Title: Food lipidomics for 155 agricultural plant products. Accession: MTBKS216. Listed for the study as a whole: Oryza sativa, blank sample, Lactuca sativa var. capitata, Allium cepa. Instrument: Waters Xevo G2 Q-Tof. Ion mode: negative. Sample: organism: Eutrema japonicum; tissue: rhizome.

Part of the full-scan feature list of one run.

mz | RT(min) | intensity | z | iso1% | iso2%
146.037 | 2.87 | 1.5e2 | - | - | -
144.923 | 2.88 | 3.9e2 | - | - | -
259.821 | 2.88 | 1.2e2 | - | - | -
169.876 | 2.88 | 1.5e2 | - | - | -
141.028 | 2.89 | 2.4e2 | - | - | -
223.842 | 2.89 | 1.9e2 | - | - | -
116.928 | 2.89 | 1.5e2 | - | - | -
255.820 | 2.89 | 3.8e2 | - | - | -
106.042 | 2.90 | 1.4e2 | - | - | -
355.159 | 2.90 | 4.7e2 | - | - | -
857.535 | 2.90 | 4.2e2 | - | - | -
840.539 | 2.90 | 3.0e2 | - | - | -
101.933 | 2.90 | 2.5e2 | - | - | -
130.041 | 2.90 | 2.0e2 | - | - | -
162.844 | 2.90 | 1.9e2 | - | - | -
375.133 | 2.90 | 1.7e2 | - | - | -
200.864 | 2.91 | 2.1e2 | - | - | -
187.943 | 2.91 | 1.9e2 | - | - | -
227.796 | 2.91 | 1.8e2 | - | - | -
356.158 | 2.92 | 1.4e2 | - | - | -
384.163 | 2.92 | 2.4e2 | - | - | -
850.542 | 2.93 | 2.5e2 | - | - | -
324.711 | 2.93 | 1.7e2 | - | - | -
101.936 | 2.94 | 3.6e2 | - | - | -
840.549 | 2.94 | 3.0e2 | - | - | -
299.208 | 2.94 | 1.7e2 | - | - | -
279.853 | 2.94 | 1.3e2 | - | - | -
257.817 | 2.95 | 3.9e2 | - | - | -
835.511 | 2.95 | 3.2e2 | - | - | -
869.505 | 2.95 | 1.5e2 | - | - | -
132.061 | 2.95 | 1.4e2 | - | - | -
121.038 | 2.95 | 1.2e2 | - | - | -
852.519 | 2.95 | 3.0e2 | - | - | -
160.842 | 2.95 | 2.1e2 | - | - | -
101.932 | 2.95 | 1.7e2 | - | - | -
142.886 | 2.95 | 1.4e2 | - | - | -
321.903 | 2.95 | 1.3e2 | - | - | -
836.532 | 2.95 | 1.7e2 | - | - | -
775.498 | 2.96 | 4.9e2 | - | - | -
851.532 | 2.96 | 4.8e2 | - | - | -
148.049 | 2.96 | 2.1e2 | - | - | -
774.502 | 2.97 | 5.6e2 | - | - | -
318.717 | 2.97 | 1.7e2 | - | - | -
842.490 | 2.97 | 1.6e2 | - | - | -
123.058 | 2.97 | 2.3e2 | - | - | -
136.055 | 2.97 | 2.0e2 | - | - | -
858.534 | 2.97 | 2.7e2 | - | - | -
320.718 | 2.98 | 4.0e2 | - | - | -
852.502 | 2.98 | 2.6e2 | - | - | -
177.901 | 2.98 | 1.4e2 | - | - | -
322.716 | 2.99 | 4.0e2 | - | - | -
223.839 | 2.99 | 2.8e2 | - | - | -
199.807 | 2.99 | 4.4e2 | - | - | -
159.978 | 2.99 | 2.2e2 | - | - | -
107.028 | 2.99 | 1.7e2 | - | - | -
121.040 | 3.00 | 3.0e2 | - | - | -
259.814 | 3.00 | 1.2e2 | - | - | -
768.489 | 3.01 | 2.3e2 | - | - | -
136.050 | 3.01 | 1.4e2 | - | - | -
118.926 | 3.02 | 1.8e2 | - | - | -
822.528 | 3.02 | 1.5e2 | - | - | -
297.868 | 3.02 | 1.4e2 | - | - | -
261.893 | 3.02 | 3.3e2 | - | - | -
859.539 | 3.02 | 2.1e2 | - | - | -
142.881 | 3.02 | 2.6e2 | - | - | -
320.715 | 3.03 | 3.2e2 | - | - | -
162.841 | 3.03 | 2.5e2 | - | - | -
693.447 | 3.03 | 1.3e2 | - | - | -
130.037 | 3.03 | 2.3e2 | - | - | -
299.868 | 3.03 | 1.7e2 | - | - | -
263.890 | 3.04 | 2.0e2 | - | - | -
159.977 | 3.04 | 1.2e2 | - | - | -
107.026 | 3.04 | 1.5e2 | - | - | -
223.845 | 3.05 | 2.0e2 | - | - | -
134.892 | 3.05 | 2.1e2 | - | - | -
243.901 | 3.06 | 3.0e2 | - | - | -
245.898 | 3.06 | 3.0e2 | - | - | -
144.884 | 3.06 | 2.6e2 | - | - | -
118.924 | 3.07 | 1.4e2 | - | - | -
121.029 | 3.07 | 1.7e2 | - | - | -
299.203 | 3.07 | 2.0e2 | - | - | -
223.839 | 3.08 | 2.2e2 | - | - | -
805.521 | 3.09 | 3.4e2 | - | - | -
842.554 | 3.09 | 3.7e2 | - | - | -
123.058 | 3.09 | 1.6e2 | - | - | -
324.717 | 3.11 | 2.4e2 | - | - | -
195.811 | 3.11 | 5.4e2 | - | - | -
255.821 | 3.11 | 4.7e2 | - | - | -
320.719 | 3.11 | 2.8e2 | - | - | -
144.926 | 3.11 | 2.7e2 | - | - | -
142.884 | 3.12 | 1.8e2 | - | - | -
322.716 | 3.12 | 3.5e2 | - | - | -
832.526 | 3.12 | 3.1e2 | - | - | -
142.042 | 3.13 | 2.1e2 | - | - | -
816.543 | 3.14 | 2.7e2 | - | - | -
819.438 | 3.14 | 2.7e2 | - | - | -
159.974 | 3.14 | 2.2e2 | - | - | -
120.054 | 3.14 | 1.8e2 | - | - | -
744.482 | 3.15 | 2.2e2 | 1 | 50 | -
320.714 | 3.15 | 1.7e2 | - | - | -
